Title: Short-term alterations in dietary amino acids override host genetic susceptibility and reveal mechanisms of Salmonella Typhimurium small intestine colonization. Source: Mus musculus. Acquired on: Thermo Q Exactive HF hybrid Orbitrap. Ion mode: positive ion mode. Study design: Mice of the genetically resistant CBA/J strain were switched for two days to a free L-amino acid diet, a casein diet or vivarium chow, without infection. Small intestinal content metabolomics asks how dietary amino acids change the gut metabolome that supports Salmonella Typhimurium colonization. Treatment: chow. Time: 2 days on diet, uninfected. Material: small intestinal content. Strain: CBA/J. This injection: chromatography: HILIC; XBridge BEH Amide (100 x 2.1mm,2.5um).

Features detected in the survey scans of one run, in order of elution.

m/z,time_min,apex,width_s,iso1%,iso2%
616.7728,10.51,4.2e5,5,57,-
523.2063,10.53,5.6e5,9,27,-
573.1511,10.53,5.1e5,10,32,17
73.5318,10.55,8.9e5,2,-,-
152.0381,10.56,3.3e6,2,-,-
488.1973,10.58,5.2e5,6,-,-
569.8143,10.62,5.4e5,7,61,-
377.1778,10.63,1.0e6,6,16,-
990.0013,10.63,9.0e5,6,56,-
337.1715,10.63,1.0e6,14,15,-
601.1950,10.63,4.2e5,5,24,-
349.1717,10.64,1.5e6,5,14,-
291.1550,10.64,6.8e5,6,15,-
596.2396,10.64,5.1e5,5,24,-
218.1864,10.65,1.1e6,7,9,-
846.3081,10.65,1.6e6,6,35,-
990.5031,10.65,9.4e5,6,28,-
851.2645,10.65,5.5e5,6,31,-
273.1444,10.65,4.2e5,6,-,-
311.1697,10.66,4.3e5,6,-,-
293.1355,10.66,7.9e5,6,-,-
118.0861,10.66,6.8e5,2,-,-
377.2182,10.68,5.5e5,6,-,-
353.2182,10.69,2.7e6,6,20,2
376.1825,10.69,8.8e5,10,-,-
390.1982,10.71,8.3e5,6,17,-
74.0964,10.72,2.9e6,10,-,-
125.9862,10.72,3.8e5,15,-,-
325.1604,10.76,1.3e6,5,13,-
118.0861,10.76,7.2e5,10,-,-
434.2132,10.76,1.7e6,5,20,3
76.0267,10.76,1.6e6,1,-,-
85.0288,10.77,1.0e6,1,-,-
393.7200,10.78,6.9e5,5,-,-
303.2025,10.78,9.3e5,5,20,-
369.2130,10.78,6.1e5,6,25,-
405.1726,10.78,5.9e5,6,16,-
375.2348,10.78,3.9e5,4,14,-
462.2380,10.79,9.6e5,6,14,-
413.2504,10.79,5.8e5,6,-,-
399.2237,10.79,5.1e5,7,-,-
97.0286,10.79,1.8e6,2,-,-
286.1395,10.79,8.5e5,5,-,-
377.1666,10.79,5.1e5,19,-,-
411.2348,10.79,4.2e5,4,-,-
74.0963,10.80,2.3e6,3,-,-
145.0495,10.80,1.1e6,2,-,-
76.1390,10.80,4.8e5,1,-,-
261.1921,10.81,5.9e5,13,17,-
462.7397,10.81,4.8e5,3,-,-
385.1462,10.81,4.6e5,5,-,-
204.0867,10.81,7.4e5,6,-,-
688.2647,10.81,5.9e5,6,-,-
85.0288,10.82,3.3e6,6,5,-
76.1385,10.82,2.3e6,1,-,-
504.1921,10.83,1.0e6,6,-,-
342.1393,10.83,9.7e5,6,-,-
76.1381,10.83,2.4e6,3,-,-
667.2290,10.83,1.8e6,6,-,-
171.0614,10.83,1.7e6,6,-,-
343.1233,10.83,1.0e6,6,23,-
171.0637,10.83,8.6e5,6,11,-
76.2494,10.83,5.9e5,6,-,-
688.8113,10.83,5.5e5,6,-,-
171.3122,10.83,4.2e5,6,-,-
97.0286,10.83,2.9e6,5,7,-
689.2109,10.83,2.9e6,11,26,-
127.0389,10.83,1.3e6,6,-,-
679.7436,10.83,6.0e5,6,-,-
109.0283,10.83,4.7e5,6,-,-
163.0600,10.84,2.1e6,4,-,-
76.0275,10.84,2.1e6,1,-,-
326.1160,10.84,6.6e5,6,-,-
91.0392,10.84,4.5e5,6,-,-
494.7658,10.84,4.1e5,1,-,-
668.2324,10.84,5.1e5,6,-,-
711.2663,10.84,4.6e5,7,-,-
649.2177,10.85,5.6e5,5,-,-
685.2858,10.85,5.5e5,6,-,-
479.2717,10.86,1.5e6,4,16,-
847.3109,10.86,5.9e5,5,30,-
494.2643,10.86,5.9e5,4,-,-
243.1088,10.86,4.6e5,5,-,-
499.2245,10.86,4.2e5,7,-,-
422.2131,10.86,4.1e5,7,22,-
479.7735,10.87,6.7e5,5,-,-
578.2666,10.87,5.1e5,7,32,-
76.0274,10.87,1.4e6,2,-,-
438.2082,10.89,1.3e6,11,-,-
284.1716,10.89,1.3e6,5,14,-
275.2077,10.89,6.9e5,6,16,-
74.0964,10.89,2.5e6,3,-,-
129.1385,10.89,6.7e5,3,-,-
427.2287,10.90,7.4e5,6,23,-
366.1871,10.90,1.9e6,8,15,3
445.2405,10.90,8.4e5,7,19,-
424.1924,10.90,8.1e5,7,20,6
347.2288,10.91,1.4e6,6,-,-
432.2816,10.91,6.1e5,5,-,-
216.6446,10.91,6.0e5,5,-,-
392.7327,10.91,4.7e5,5,-,-
453.2190,10.92,7.1e5,4,21,-
402.1619,10.92,6.2e5,6,-,-
401.2507,10.92,4.3e5,4,24,-
437.2242,10.92,6.3e5,8,-,-
392.1662,10.92,4.1e5,6,-,-
440.2504,10.93,4.6e5,6,25,-
74.0964,10.94,2.7e6,3,-,-
204.1708,10.94,1.3e6,8,-,-
129.1386,10.94,8.0e5,13,-,-
74.0964,10.96,2.5e6,2,-,-
396.1977,11.01,6.4e5,12,-,-
118.0862,11.01,7.2e5,9,-,-
481.2142,11.02,1.5e6,12,-,-
322.1609,11.03,5.0e5,6,14,-
408.1626,11.03,4.7e5,6,15,-
567.7800,11.04,2.0e6,5,51,-
387.2350,11.04,3.8e5,6,20,-
399.1987,11.05,6.1e5,7,18,-
846.3082,11.06,4.2e5,6,34,-
413.2133,11.07,4.5e5,9,-,-
385.2194,11.08,1.3e6,6,16,-
118.0862,11.08,7.1e5,7,-,-
74.0964,11.09,2.5e6,4,-,-
423.2085,11.11,4.5e5,8,19,-
146.1652,11.13,3.5e6,2,-,-
392.1663,11.13,5.8e5,4,17,-
125.9863,11.14,1.0e6,11,-,-
84.9602,11.15,1.5e6,1,-,-
275.2079,11.15,4.5e5,4,13,-
522.2030,11.16,1.1e6,5,21,-
527.1584,11.16,7.4e5,3,19,5
214.9176,11.17,1.8e6,1,-,-
126.9895,11.17,5.5e5,1,-,-
90.5262,11.18,7.6e5,2,-,-
81.5211,11.18,4.2e5,1,-,-
118.0861,11.20,6.7e5,2,-,-
90.5262,11.20,1.0e6,1,-,-
74.0964,11.21,2.7e6,5,-,-
185.0234,11.21,1.5e6,4,6,-
81.5211,11.21,8.1e5,2,-,-
171.0077,11.21,8.0e5,7,-,-
97.9915,11.21,6.1e5,7,-,-
385.9017,11.22,1.3e6,6,-,-
273.9545,11.22,1.0e6,6,7,-
344.8753,11.22,1.5e6,5,6,3
515.1444,11.22,8.6e5,5,-,-
474.8332,11.22,7.6e5,7,-,-
492.7588,11.22,4.1e5,7,-,-
1009.3640,11.22,4.0e5,5,36,11
582.8275,11.22,1.0e6,6,51,-
232.9281,11.22,9.4e5,6,-,-
118.0861,11.22,6.4e5,1,-,-
534.1178,11.22,4.8e5,4,42,-
70.0126,11.22,3.8e5,4,-,-
296.9706,11.23,9.3e5,6,8,-
81.5211,11.23,7.0e5,4,-,-
90.5262,11.23,1.1e6,1,-,-
1008.3607,11.23,9.9e5,5,-,-
129.9792,11.23,8.3e5,7,-,-
168.0162,11.23,7.5e5,3,4,-
515.6461,11.23,3.8e5,5,33,-
129.9812,11.24,1.4e6,8,-,-
88.9529,11.24,4.2e5,7,-,-
90.5262,11.27,8.5e5,3,-,-
74.0964,11.27,2.4e6,1,-,-
243.6554,11.28,6.7e5,7,25,-
162.0761,11.28,4.7e5,2,-,-
118.0862,11.31,6.9e5,13,-,-
74.0964,11.32,2.4e6,6,-,-
471.2185,11.33,1.8e6,11,20,4
390.2345,11.33,1.0e6,6,-,-
195.6211,11.34,4.9e5,6,18,-
84.9602,11.35,3.1e6,1,-,-
143.9969,11.37,8.9e5,1,-,-
146.1652,11.39,1.5e6,1,-,-
846.3082,11.40,5.2e5,7,-,-
146.1653,11.41,1.3e6,1,-,-
162.0762,11.41,4.1e5,2,-,-
74.0964,11.44,2.3e6,3,-,-
146.1653,11.44,1.2e6,3,-,-
162.0762,11.44,4.3e5,1,-,-
125.9863,11.46,2.8e6,2,-,-
162.0762,11.46,4.4e5,11,-,-
447.2562,11.50,2.3e6,7,18,3
74.0964,11.50,2.3e6,2,-,-
167.0129,11.50,9.6e5,2,-,-
118.0862,11.52,7.0e5,3,-,-
146.1652,11.54,9.5e5,1,-,-
167.0129,11.54,8.4e5,3,-,-
74.0964,11.54,2.3e6,3,-,-
125.9864,11.54,1.8e6,2,-,-
146.1653,11.55,9.2e5,2,-,-
443.7281,11.57,1.1e6,5,36,-
763.2477,11.57,3.8e5,10,-,-
74.0964,11.58,2.3e6,5,-,-
118.0862,11.58,6.6e5,1,-,-
125.9863,11.59,1.6e6,2,-,-
125.9863,11.61,1.4e6,6,-,-
426.2032,11.61,9.8e5,5,38,-
118.0862,11.61,6.8e5,2,-,-
146.1653,11.62,8.4e5,4,-,-
167.0129,11.62,5.8e5,3,-,-
544.2350,11.62,5.1e5,5,-,-
118.0862,11.63,6.8e5,4,-,-
167.0129,11.67,5.1e5,1,-,-
167.0130,11.69,4.9e5,19,-,-
74.0964,11.69,2.4e6,2,-,-
118.0862,11.69,7.1e5,2,-,-
146.1653,11.70,9.4e5,6,-,-
94.0325,11.70,4.2e5,2,-,-
643.2668,11.70,1.2e6,6,28,-
125.9863,11.70,1.0e6,5,-,-
162.0761,11.70,4.7e5,3,-,-
851.2637,11.71,1.1e6,9,-,-
518.1717,11.71,4.4e5,5,23,-
162.0761,11.71,4.6e5,1,-,-
74.0964,11.72,2.4e6,4,-,-
324.6825,11.72,7.3e5,7,32,-
94.0326,11.72,4.4e5,4,-,-
309.2213,11.72,4.0e5,13,-,-
308.2180,11.75,2.8e6,13,-,-
74.0964,11.75,2.5e6,2,-,-
118.0862,11.75,7.6e5,3,-,-
74.0964,11.78,2.1e6,1,-,-
125.9863,11.78,9.3e5,3,-,-
118.0862,11.79,7.1e5,2,-,-
74.0964,11.80,2.3e6,2,-,-
74.0965,11.84,2.1e6,1,-,-
515.7552,11.84,1.1e6,5,46,-
146.1653,11.84,5.4e5,3,-,-
162.0762,11.84,4.3e5,5,-,-
125.9863,11.84,8.2e5,3,-,-
118.0862,11.84,7.0e5,3,-,-
74.0964,11.85,2.2e6,2,-,-
74.0964,11.87,2.2e6,1,-,-
74.0964,11.88,2.1e6,2,-,-
125.9863,11.88,7.3e5,4,-,-
146.1653,11.88,4.9e5,1,-,-
74.0964,11.90,2.1e6,1,-,-
146.1653,11.90,4.9e5,3,-,-
162.0762,11.91,4.1e5,4,-,-
118.0862,11.93,6.6e5,3,-,-
146.1653,11.95,4.6e5,3,-,-
74.0964,11.96,2.2e6,6,-,-
125.9863,12.00,6.3e5,7,-,-
74.0964,12.00,2.1e6,2,-,-
74.0965,12.02,2.0e6,1,-,-
162.0762,12.02,4.4e5,5,-,-
74.0964,12.04,2.1e6,3,-,-
162.0762,12.10,4.2e5,3,-,-
118.0862,12.10,6.8e5,2,-,-
74.0964,12.10,2.1e6,3,-,-
74.0964,12.11,2.2e6,2,-,-
146.1653,12.13,4.1e5,3,-,-
162.0762,12.14,4.6e5,2,-,-
74.0964,12.14,2.3e6,2,-,-
634.2747,12.15,1.5e6,7,-,-
125.9863,12.15,6.1e5,4,-,-
118.0862,12.15,7.5e5,4,-,-
162.0761,12.16,4.7e5,2,-,-
146.1652,12.17,3.9e5,1,-,-
162.0762,12.17,4.6e5,2,-,-
118.0862,12.18,7.6e5,1,-,-
74.0964,12.21,2.0e6,2,-,-
74.0964,12.24,2.1e6,3,-,-
118.0862,12.24,7.4e5,4,-,-
162.0762,12.24,4.3e5,2,-,-
125.9863,12.28,5.0e5,3,-,-
74.0964,12.28,2.0e6,1,-,-
162.0761,12.30,4.4e5,4,-,-
74.0964,12.32,2.0e6,1,-,-
74.0964,12.35,2.2e6,1,-,-
118.0861,12.36,7.1e5,1,-,-
162.0761,12.36,4.4e5,1,-,-
74.0964,12.37,2.1e6,1,-,-
118.0862,12.38,7.4e5,3,-,-
162.0761,12.38,4.6e5,2,-,-
125.9863,12.39,4.8e5,3,-,-
681.2936,12.40,8.7e5,5,30,7
162.0761,12.42,4.5e5,2,-,-
74.0964,12.43,2.1e6,1,-,-
74.0964,12.45,2.2e6,2,-,-
118.0862,12.48,7.3e5,2,-,-
162.0762,12.49,4.5e5,2,-,-
74.0964,12.52,2.1e6,2,-,-
162.0762,12.55,4.6e5,3,-,-
125.9863,12.55,4.3e5,1,-,-
74.0964,12.56,2.0e6,2,-,-
118.0862,12.56,7.4e5,7,-,-
118.0862,12.57,6.9e5,1,-,-
125.9863,12.58,4.4e5,3,-,-
162.0761,12.58,4.7e5,3,-,-
162.0762,12.61,4.8e5,7,-,-
125.9863,12.62,4.6e5,3,-,-
74.0964,12.63,2.1e6,2,-,-
118.0862,12.63,7.3e5,3,-,-
74.0964,12.64,2.1e6,1,-,-
74.0964,12.66,2.0e6,2,-,-
118.0862,12.66,6.9e5,2,-,-
74.0964,12.68,2.0e6,2,-,-
125.9863,12.68,4.3e5,8,-,-
74.0964,12.70,2.0e6,2,-,-
74.0964,12.72,2.1e6,1,-,-
118.0862,12.72,7.3e5,2,-,-
162.0761,12.72,4.8e5,3,-,-
74.0964,12.74,2.1e6,3,-,-
118.0862,12.74,7.4e5,2,-,-
118.0862,12.77,7.6e5,2,-,-
162.0761,12.77,4.9e5,5,-,-
74.0964,12.79,2.1e6,1,-,-
74.0964,12.80,2.2e6,4,-,-
118.0861,12.84,7.2e5,2,-,-
162.0761,12.86,4.6e5,1,-,-
74.0964,12.86,2.1e6,4,-,-
118.0861,12.87,7.6e5,7,-,-
162.0761,12.88,4.7e5,2,-,-
74.0964,12.90,2.1e6,2,-,-
74.0964,12.91,2.1e6,2,-,-
118.0862,12.91,7.9e5,5,-,-
162.0761,12.92,4.7e5,3,-,-
125.9862,12.92,4.1e5,12,-,-
118.0863,12.99,7.7e5,1,-,-
74.0964,13.00,2.1e6,7,-,-
162.0762,13.01,5.0e5,3,-,-
118.0862,13.04,8.1e5,5,-,-
162.0761,13.05,4.8e5,1,-,-
74.0964,13.08,2.1e6,2,-,-
74.0964,13.10,2.1e6,1,-,-
74.0964,13.11,2.1e6,2,-,-
162.0761,13.12,5.3e5,5,-,-
118.0862,13.12,7.9e5,5,-,-
125.9862,13.13,3.9e5,6,-,-
74.0964,13.13,2.0e6,1,-,-
118.0861,13.15,7.8e5,2,-,-
74.0964,13.17,2.1e6,1,-,-
162.0761,13.17,5.2e5,1,-,-
125.9862,13.17,3.8e5,1,-,-
74.0964,13.18,2.0e6,1,-,-
118.0861,13.19,7.8e5,2,-,-
162.0761,13.19,5.1e5,2,-,-
74.0964,13.21,2.1e6,2,-,-
118.0861,13.21,8.2e5,3,-,-
162.0761,13.22,5.0e5,1,-,-
74.0964,13.23,2.1e6,1,-,-
162.0761,13.23,5.2e5,5,-,-
74.0964,13.26,2.1e6,4,-,-
74.0964,13.33,2.1e6,4,-,-
162.0761,13.33,5.1e5,3,-,-
118.0861,13.34,8.0e5,2,-,-
74.0964,13.38,2.0e6,1,-,-
74.0964,13.38,2.0e6,2,-,-
162.0762,13.38,5.1e5,2,-,-
118.0862,13.39,8.1e5,2,-,-
74.0964,13.40,2.1e6,4,-,-
118.0861,13.40,8.0e5,1,-,-
162.0761,13.44,5.4e5,5,-,-
74.0964,13.46,2.1e6,1,-,-
74.0964,13.47,2.0e6,2,-,-
74.0964,13.50,2.0e6,1,-,-
118.0862,13.50,8.0e5,1,-,-
74.0964,13.51,2.1e6,2,-,-
74.0964,13.53,2.0e6,1,-,-
74.0964,13.54,2.0e6,2,-,-
74.0964,13.55,2.1e6,2,-,-
74.0964,13.57,2.1e6,1,-,-
74.0964,13.59,2.0e6,1,-,-
74.0964,13.60,2.0e6,2,-,-
74.0964,13.61,2.1e6,2,-,-
74.0964,13.62,2.1e6,1,-,-
74.0964,13.66,2.1e6,4,-,-
162.0761,13.68,5.4e5,7,-,-
118.0862,13.69,8.3e5,1,-,-
162.0761,13.70,5.3e5,2,-,-
960.3640,13.72,3.9e5,5,83,-
74.0964,13.73,2.2e6,3,-,-
162.0761,13.75,5.4e5,3,-,-
74.0964,13.76,2.0e6,1,-,-
74.0964,13.79,2.1e6,4,-,-
162.0761,13.79,5.4e5,3,-,-
74.0964,13.85,2.1e6,2,-,-
162.0761,13.86,5.4e5,1,-,-
162.0761,13.88,5.3e5,2,-,-
74.0964,13.90,2.2e6,3,-,-
74.0964,13.90,2.1e6,1,-,-
118.0861,13.92,8.6e5,2,-,-
74.0964,13.97,2.1e6,4,-,-
162.0761,13.97,5.7e5,7,-,-
118.0861,13.97,8.8e5,4,-,-
74.0964,13.98,2.2e6,1,5,-
74.0963,14.00,2.2e6,1,-,-
118.0861,14.00,8.8e5,1,6,-
74.0963,14.01,2.3e6,1,-,-
118.0861,14.01,9.3e5,4,-,-
74.0963,14.04,2.2e6,2,-,-
1012.8794,14.05,1.2e6,6,93,-
118.0861,14.07,9.2e5,1,-,-
162.0760,14.07,5.6e5,1,-,-
74.0964,14.08,2.2e6,1,-,-
118.0861,14.09,8.7e5,1,-,-
